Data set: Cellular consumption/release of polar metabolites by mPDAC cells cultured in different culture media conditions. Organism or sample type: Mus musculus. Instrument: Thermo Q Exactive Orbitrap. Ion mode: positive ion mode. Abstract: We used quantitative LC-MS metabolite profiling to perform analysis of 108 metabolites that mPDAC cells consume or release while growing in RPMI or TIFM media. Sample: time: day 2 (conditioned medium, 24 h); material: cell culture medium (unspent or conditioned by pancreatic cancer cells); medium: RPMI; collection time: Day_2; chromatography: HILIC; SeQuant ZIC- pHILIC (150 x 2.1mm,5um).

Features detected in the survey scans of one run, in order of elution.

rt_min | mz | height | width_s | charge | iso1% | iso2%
10.44 | 286.201 | 9.4e4 | 12 | - | - | -
10.44 | 271.364 | 9.4e4 | 13 | - | - | -
10.44 | 82.646 | 9.1e4 | 11 | - | - | -
10.44 | 119.962 | 9.1e4 | 13 | - | - | -
10.44 | 375.021 | 8.8e4 | 7 | - | - | -
10.44 | 121.901 | 8.5e4 | 17 | - | - | -
10.44 | 80.151 | 8.5e4 | 17 | - | - | -
10.44 | 111.506 | 8.1e4 | 7 | - | - | -
10.46 | 175.060 | 4.6e5 | 14 | - | - | -
10.46 | 182.132 | 4.2e5 | 8 | - | - | -
10.46 | 371.094 | 3.2e5 | 9 | - | - | -
10.46 | 156.114 | 3.1e5 | 39 | - | - | -
10.46 | 638.161 | 2.9e5 | 15 | - | - | -
10.46 | 370.276 | 2.2e5 | 12 | - | - | -
10.46 | 74.079 | 2.1e5 | 12 | - | - | -
10.46 | 148.069 | 2.0e5 | 12 | - | - | -
10.46 | 231.055 | 1.9e5 | 9 | - | - | -
10.46 | 685.187 | 1.9e5 | 12 | - | - | -
10.46 | 400.245 | 1.9e5 | 45 | - | - | -
10.46 | 393.212 | 1.8e5 | 11 | - | - | -
10.46 | 215.095 | 1.3e5 | 17 | - | - | -
10.46 | 187.108 | 1.3e5 | 28 | - | - | -
10.46 | 192.272 | 1.3e5 | 18 | - | - | -
10.46 | 182.148 | 1.2e5 | 6 | - | - | -
10.46 | 332.186 | 1.2e5 | 58 | - | - | -
10.46 | 301.948 | 1.2e5 | 17 | - | - | -
10.46 | 182.099 | 1.1e5 | 7 | - | - | -
10.46 | 506.435 | 1.1e5 | 23 | - | - | -
10.46 | 437.021 | 1.1e5 | 19 | - | - | -
10.46 | 287.220 | 1.0e5 | 23 | - | - | -
10.46 | 541.365 | 1.0e5 | 24 | - | - | -
10.46 | 94.785 | 1.0e5 | 19 | - | - | -
10.46 | 320.609 | 9.9e4 | 15 | - | - | -
10.46 | 586.867 | 9.6e4 | 13 | - | - | -
10.46 | 86.420 | 9.3e4 | 18 | - | - | -
10.46 | 227.562 | 8.2e4 | 13 | - | - | -
10.48 | 270.139 | 4.4e5 | 12 | - | - | -
10.48 | 238.181 | 2.0e5 | 47 | - | - | -
10.48 | 523.457 | 1.8e5 | 18 | - | - | -
10.48 | 424.002 | 1.7e5 | 19 | - | - | -
